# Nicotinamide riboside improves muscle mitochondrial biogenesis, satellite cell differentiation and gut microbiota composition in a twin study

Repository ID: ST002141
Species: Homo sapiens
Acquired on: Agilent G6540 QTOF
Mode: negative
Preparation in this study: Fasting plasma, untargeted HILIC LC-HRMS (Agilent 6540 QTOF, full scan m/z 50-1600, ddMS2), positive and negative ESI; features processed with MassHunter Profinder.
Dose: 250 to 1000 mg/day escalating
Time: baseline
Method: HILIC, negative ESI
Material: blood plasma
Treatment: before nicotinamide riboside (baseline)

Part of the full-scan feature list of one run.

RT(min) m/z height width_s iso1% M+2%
3.45 679.002 1.0e3 37 - -
3.45 512.997 9.7e2 20 - -
3.45 444.993 9.3e2 20 - -
3.45 604.998 9.3e2 32 - -
3.45 436.997 8.7e2 9 - -
3.45 668.997 8.1e2 8 - -
3.45 743.004 7.9e2 46 - -
3.45 805.000 7.6e2 27 - -
3.46 466.997 1.1e3 16 - -
3.46 538.996 9.8e2 54 - -
3.46 534.998 9.5e2 32 - -
3.46 681.001 9.5e2 23 - -
3.46 550.992 9.2e2 12 - -
3.46 259.000 9.1e2 15 - -
3.46 640.997 8.5e2 12 - -
3.46 432.997 8.5e2 13 - -
3.46 352.987 8.0e2 5 - -
3.46 370.999 7.9e2 9 - -
3.47 611.003 9.9e2 6 - -
3.47 695.002 9.5e2 27 - -
3.47 475.002 8.0e2 6 - -
3.47 645.005 8.0e2 5 - -
3.47 689.002 7.4e2 14 - -
3.48 386.990 1.1e3 12 - -
3.48 394.989 1.1e3 23 - -
3.48 399.001 1.0e3 9 - -
3.48 485.002 1.0e3 4 - -
3.48 691.001 9.3e2 34 - -
3.48 384.990 9.0e2 7 - -
3.48 514.994 8.7e2 5 - -
3.48 638.995 8.0e2 13 - -
3.48 495.003 7.8e2 4 - -
3.49 406.997 1.1e3 9 - -
3.49 658.992 7.6e2 12 - -
3.50 426.997 1.1e3 19 - -
3.50 470.997 9.9e2 15 - -
3.50 622.999 9.4e2 45 - -
3.50 578.996 9.2e2 10 - -
3.50 647.004 8.1e2 11 - -
3.50 670.997 8.1e2 20 - -
3.50 651.000 8.0e2 11 - -
3.50 240.990 8.0e2 11 - -
3.50 685.006 7.5e2 11 - -
3.51 378.999 9.6e2 24 - -
3.51 643.002 8.9e2 17 - -
3.51 340.996 8.8e2 13 - -
3.51 803.002 8.3e2 18 - -
3.51 717.003 8.1e2 28 - -
3.51 242.989 7.4e2 13 - -
3.52 472.999 1.1e3 15 - -
3.52 306.995 9.2e2 6 - -
3.52 530.998 8.9e2 17 - -
3.52 697.004 8.4e2 18 - -
3.52 226.996 8.2e2 13 - -
3.53 609.001 1.1e3 15 - -
3.53 404.995 1.0e3 9 - -
3.53 474.987 1.0e3 7 - -
3.53 462.177 8.2e2 6 - -
3.53 446.994 8.1e2 6 - -
3.53 536.996 7.6e2 7 - -
3.53 342.992 7.6e2 12 - -
3.53 262.992 7.4e2 9 - -
3.54 396.995 1.1e3 26 - -
3.54 478.999 9.6e2 4 - -
3.54 348.994 9.3e2 20 - -
3.54 701.001 9.0e2 15 - -
3.54 661.004 8.7e2 34 43 -
3.55 585.000 1.1e3 19 - -
3.55 348.999 1.1e3 5 - -
3.55 434.994 9.9e2 22 - -
3.55 729.002 9.1e2 10 - -
3.55 825.006 8.0e2 18 - -
3.55 625.000 8.0e2 16 - -
3.55 494.996 7.8e2 4 - -
3.55 713.001 7.6e2 7 - -
3.57 659.005 9.8e2 8 - -
3.57 442.988 8.5e2 7 - -
3.57 627.004 8.0e2 9 - -
3.58 286.977 1.0e3 4 - -
3.58 502.994 1.0e3 13 - -
3.58 402.995 8.5e2 11 - -
3.58 558.998 8.2e2 10 - -
3.58 761.009 8.0e2 11 - -
3.58 867.013 7.6e2 22 - -
3.59 569.000 9.8e2 29 - -
3.59 488.995 9.5e2 21 - -
3.59 699.003 8.0e2 30 - -
3.60 454.999 1.1e3 37 - -
3.60 653.000 9.4e2 29 - -
3.60 613.001 9.4e2 49 - -
3.60 614.995 8.9e2 6 - -
3.60 715.008 7.7e2 6 - -
3.60 723.000 7.7e2 24 - -
3.60 797.010 7.4e2 10 - -
3.61 759.005 9.9e2 34 - -
3.61 813.005 7.4e2 56 - -
3.62 499.001 8.7e2 18 - -
3.62 677.000 8.5e2 10 - -
3.62 364.986 8.4e2 4 - -
3.62 584.992 8.1e2 12 - -
3.62 576.996 8.1e2 15 - -
3.63 466.999 1.1e3 5 - -
3.63 384.994 1.0e3 9 - -
3.63 197.808 9.6e2 18 - -
3.63 354.991 9.0e2 11 - -
3.63 310.994 8.7e2 25 - -
3.63 589.002 8.2e2 8 - -
3.63 643.009 7.8e2 3 - -
3.64 485.001 9.4e2 5 - -
3.64 334.990 9.2e2 7 - -
3.64 430.991 9.1e2 8 - -
3.64 250.995 8.8e2 7 - -
3.64 284.998 8.3e2 7 - -
3.64 450.997 8.2e2 5 - -
3.64 470.995 8.0e2 3 - -
3.64 316.994 8.0e2 4 - -
3.64 657.004 8.0e2 7 - -
3.64 372.997 7.9e2 6 - -
3.65 456.999 1.2e3 6 - -
3.65 420.992 9.7e2 10 - -
3.65 312.991 9.3e2 13 - -
3.65 306.997 9.2e2 14 - -
3.65 744.996 8.7e2 12 - -
3.65 537.004 8.5e2 12 - -
3.65 769.009 7.6e2 23 - -
3.65 278.990 7.4e2 10 - -
3.66 468.994 1.1e3 37 - -
3.66 518.990 1.0e3 15 - -
3.66 292.990 9.5e2 9 - -
3.66 629.002 9.4e2 28 - -
3.66 672.999 9.1e2 9 - -
3.66 274.994 9.0e2 21 - -
3.66 442.997 8.8e2 10 - -
3.66 447.000 8.5e2 15 - -
3.66 119.036 8.3e2 6 - -
3.66 558.996 7.9e2 9 - -
3.67 436.990 1.0e3 15 - -
3.67 524.996 9.9e2 37 - -
3.67 597.005 8.9e2 5 - -
3.67 322.993 8.9e2 18 - -
3.67 833.006 8.7e2 30 - -
3.67 727.001 7.4e2 17 - -
3.68 465.000 1.1e3 13 - -
3.68 588.994 9.2e2 23 - -
3.68 362.990 9.1e2 6 - -
3.68 515.002 9.1e2 3 - -
3.68 594.987 8.8e2 2 - -
3.68 709.003 8.6e2 37 - -
3.69 492.994 1.0e3 12 - -
3.69 510.997 9.7e2 18 - -
3.69 642.997 9.2e2 7 - -
3.69 811.012 8.5e2 11 - -
3.70 572.996 1.1e3 40 - -
3.70 612.992 9.3e2 6 - -
3.70 520.995 9.3e2 36 - -
3.70 332.996 9.0e2 26 - -
3.70 460.991 8.5e2 10 - -
3.70 609.004 8.2e2 18 - -
3.70 290.989 7.7e2 6 - -
3.70 566.990 7.5e2 3 - -
3.70 809.003 7.4e2 26 - -
3.71 432.995 1.2e3 18 - -
3.71 344.989 1.1e3 9 - -
3.71 471.000 1.0e3 4 - -
3.71 414.998 9.3e2 7 - -
3.72 619.000 1.1e3 24 - -
3.72 228.991 9.9e2 42 - -
3.72 564.998 9.6e2 18 - -
3.72 252.991 9.2e2 9 - -
3.72 314.994 9.0e2 12 - -
3.72 733.005 8.7e2 53 41 -
3.72 561.001 8.0e2 4 - -
3.72 666.996 7.8e2 4 - -
3.72 606.996 7.7e2 15 - -
3.73 579.003 9.8e2 23 - -
3.73 615.004 9.5e2 27 - -
3.73 320.996 7.8e2 13 - -
3.73 751.009 7.7e2 13 - -
3.73 796.998 7.7e2 10 - -
3.74 547.001 1.0e3 22 - -
3.74 476.997 9.9e2 8 - -
3.74 696.999 8.9e2 25 - -
3.74 412.994 8.6e2 15 - -
3.74 727.003 7.7e2 15 - -
3.74 610.998 7.6e2 10 - -
3.74 704.996 7.6e2 9 - -
3.75 186.104 1.2e3 37 - -
3.75 590.997 1.0e3 46 - -
3.75 570.994 8.3e2 11 - -
3.75 240.991 8.3e2 15 - -
3.75 730.996 8.1e2 5 - -
3.76 430.998 9.9e2 22 - -
3.76 488.991 9.4e2 15 - -
3.76 494.997 8.3e2 7 - -
3.76 593.004 7.4e2 7 - -
3.77 426.988 1.2e3 17 - -
3.77 386.995 1.1e3 5 - -
3.77 602.992 1.0e3 7 - -
3.78 368.988 1.1e3 10 - -
3.78 508.995 9.1e2 11 - -
3.78 298.993 8.4e2 14 - -
3.78 354.991 8.3e2 4 - -
3.78 254.992 7.5e2 3 - -
3.78 843.004 7.5e2 21 - -
3.78 560.997 7.4e2 7 - -
3.79 118.993 1.0e3 2 - -
3.79 573.002 1.0e3 7 - -
3.79 404.999 9.6e2 14 - -
3.79 688.993 8.7e2 19 - -
3.79 605.003 8.6e2 5 - -
3.79 634.997 8.4e2 32 - -
3.79 440.991 8.4e2 9 - -
3.79 539.004 7.8e2 5 - -
3.79 512.992 7.5e2 7 - -
3.79 466.991 7.5e2 10 - -
3.80 296.997 9.6e2 24 - -
3.80 388.996 9.2e2 24 - -
3.80 649.001 8.7e2 21 - -
3.80 402.996 8.0e2 24 - -
3.81 506.996 1.0e3 28 - -
3.81 316.992 9.7e2 6 - -
3.81 448.988 8.5e2 5 - -
3.81 656.999 8.2e2 20 - -
3.82 624.999 9.6e2 4 - -
3.82 372.994 8.9e2 10 - -
3.82 378.993 8.5e2 14 - -
3.82 664.994 8.4e2 4 - -
3.82 302.992 8.1e2 4 - -
3.82 735.003 7.9e2 13 - -
3.83 424.995 8.7e2 8 - -
3.83 638.998 8.2e2 8 - -
3.84 406.993 1.0e3 17 - -
3.84 512.998 8.0e2 6 - -
3.84 442.990 7.6e2 4 - -
3.84 594.990 7.5e2 7 - -
3.85 607.002 1.1e3 24 - -
3.85 582.993 1.1e3 17 - -
3.85 322.993 1.0e3 21 - -
3.85 484.995 1.0e3 18 - -
3.85 494.992 9.4e2 21 - -
3.85 394.995 9.0e2 5 - -
3.85 354.985 8.6e2 6 - -
3.85 731.007 7.6e2 4 - -
3.85 448.998 7.6e2 12 - -
3.86 396.991 1.0e3 8 - -
3.86 338.995 1.0e3 36 - -
3.86 502.997 9.7e2 11 - -
3.86 783.007 7.9e2 17 - -
3.86 627.007 7.5e2 9 - -
3.87 536.997 1.1e3 15 - -
3.87 580.997 1.0e3 39 - -
3.87 505.000 1.0e3 35 - -
3.87 421.000 9.0e2 13 - -
3.87 262.993 8.6e2 18 - -
3.87 646.992 8.6e2 18 - -
3.87 334.990 8.0e2 15 - -
3.88 461.001 9.7e2 11 - -
3.88 444.996 9.1e2 6 - -
3.88 729.003 8.9e2 32 - -
3.88 595.000 8.4e2 18 - -
3.88 366.992 8.4e2 7 - -
3.88 540.992 8.0e2 5 - -
3.88 226.996 7.4e2 4 - -
3.89 394.986 1.1e3 7 - -
3.89 500.996 9.5e2 29 - -
3.90 476.991 9.7e2 37 - -
3.90 640.995 9.2e2 13 - -
3.90 442.998 9.1e2 28 - -
3.90 534.991 8.6e2 3 - -
3.90 686.999 8.4e2 30 - -
3.90 446.992 8.0e2 27 - -
3.90 558.991 7.7e2 12 - -
3.90 360.989 7.4e2 7 - -
3.91 406.995 1.2e3 9 - -
3.91 559.002 8.2e2 5 - -
3.91 617.005 7.9e2 4 - -
3.91 521.003 7.9e2 15 - -
3.91 753.008 7.7e2 3 - -
3.92 410.996 9.6e2 4 - -
3.92 616.997 9.4e2 12 - -
3.92 556.990 8.7e2 4 - -
3.92 705.003 8.3e2 39 - -
3.92 529.006 8.0e2 5 - -
3.92 895.002 7.6e2 27 - -
3.92 765.002 7.6e2 15 - -
3.93 452.994 9.0e2 10 - -
3.93 683.002 8.6e2 20 - -
3.94 256.987 1.0e3 15 - -
3.94 486.998 1.0e3 31 - -
3.94 642.998 8.6e2 19 - -
3.94 589.005 8.5e2 5 - -
3.94 428.996 8.3e2 20 - -
3.94 570.995 8.3e2 6 - -
3.94 652.996 7.9e2 14 - -
3.95 444.990 9.8e2 12 - -
3.95 781.002 8.8e2 23 - -
3.95 464.992 8.7e2 10 - -
3.95 723.004 7.9e2 15 - -
3.95 412.985 7.4e2 7 - -
3.96 422.998 9.9e2 17 - -
3.96 392.993 9.1e2 23 - -
3.96 789.001 8.7e2 11 - -
3.96 353.003 8.4e2 16 - -
3.96 302.987 8.3e2 6 - -
3.96 460.991 8.2e2 9 - -
3.96 620.994 8.0e2 21 - -
3.97 737.004 9.3e2 20 - -
3.97 230.988 8.3e2 41 - -
3.97 674.994 8.0e2 18 - -
3.97 240.987 7.9e2 5 - -
3.98 522.997 1.1e3 25 - -
3.98 250.992 1.1e3 7 - -
3.98 498.997 9.1e2 19 - -
3.98 638.998 8.0e2 21 - -
3.98 779.006 7.7e2 12 - -
3.98 424.995 7.4e2 12 - -
3.99 438.999 1.1e3 12 - -
3.99 296.997 1.0e3 20 - -
3.99 793.001 9.6e2 26 - -
3.99 426.987 8.9e2 9 - -
3.99 130.993 8.9e2 28 - -
3.99 576.997 8.8e2 15 - -
3.99 396.995 8.5e2 9 - -
3.99 367.003 8.3e2 8 - -
3.99 715.004 7.8e2 12 - -
4.00 560.999 9.0e2 30 - -
4.00 689.006 9.0e2 12 - -
4.00 682.999 8.9e2 12 - -
4.00 362.997 8.9e2 13 - -
4.00 412.997 8.0e2 7 - -
4.00 825.008 8.0e2 24 - -
4.01 562.997 9.4e2 13 - -
4.01 354.989 8.1e2 6 - -
4.01 240.991 7.7e2 16 - -
4.01 777.001 7.6e2 27 - -
4.02 516.994 1.1e3 37 - -
4.02 433.000 1.1e3 18 - -
4.02 382.997 1.0e3 23 - -
4.02 527.001 9.3e2 3 - -
4.02 415.000 9.3e2 9 - -
4.02 680.999 9.0e2 20 - -
4.02 578.994 8.8e2 5 - -
4.02 669.003 8.6e2 29 - -
4.02 543.002 8.5e2 14 - -
4.02 370.997 8.4e2 7 - -
4.02 853.014 7.5e2 5 - -
4.03 532.996 1.1e3 23 - -
4.03 659.003 9.9e2 26 - -
4.03 701.003 9.6e2 35 - -
4.03 586.996 9.2e2 24 - -
4.03 531.002 8.5e2 10 - -
4.03 673.009 8.5e2 6 - -
4.03 274.993 8.1e2 29 - -
4.03 744.999 8.1e2 4 - -
4.03 292.985 7.8e2 13 - -
4.03 622.995 7.8e2 13 - -
4.04 416.997 1.1e3 23 - -
4.04 488.998 8.6e2 7 - -
4.04 478.998 8.5e2 16 - -
4.04 164.071 8.3e2 5 - -
4.04 608.995 8.1e2 15 - -
4.04 897.005 7.8e2 11 - -
4.04 739.010 7.7e2 7 - -
4.05 480.997 1.0e3 23 - -
4.05 606.999 9.9e2 5 - -
4.05 420.995 9.8e2 17 - -
4.05 631.001 9.8e2 31 - -
4.05 617.005 9.0e2 4 - -
4.05 753.002 7.4e2 7 - -
4.06 490.994 1.0e3 15 - -
4.06 540.997 9.2e2 10 - -
4.06 615.003 8.8e2 5 - -
4.06 492.995 8.7e2 22 - -
4.06 548.992 8.1e2 4 - -
4.06 170.945 7.5e2 13 - -
4.07 226.997 9.5e2 10 - -
4.07 318.986 9.0e2 5 - -
4.07 410.997 8.6e2 6 - -
4.07 592.995 8.3e2 16 - -
4.07 554.992 8.0e2 4 - -
4.07 1109.008 7.9e2 13 - -
4.07 747.004 7.5e2 9 - -
4.08 394.986 1.2e3 9 - -
4.08 488.991 1.1e3 2 - -
4.08 468.997 1.0e3 15 - -
4.08 546.998 9.6e2 33 - -
4.08 282.999 8.8e2 18 - -
4.08 280.995 7.7e2 7 - -
4.08 891.010 7.5e2 34 - -
4.09 566.999 1.0e3 44 - -
4.09 570.992 9.1e2 6 - -
4.09 833.007 8.6e2 7 - -
4.09 414.995 8.3e2 6 - -
4.09 811.008 7.5e2 13 - -
4.09 693.004 7.4e2 27 - -
4.11 396.992 1.0e3 12 - -
4.11 552.999 8.9e2 32 - -
4.11 424.990 8.9e2 10 - -
4.11 637.000 8.4e2 28 - -
4.11 690.993 8.3e2 6 - -
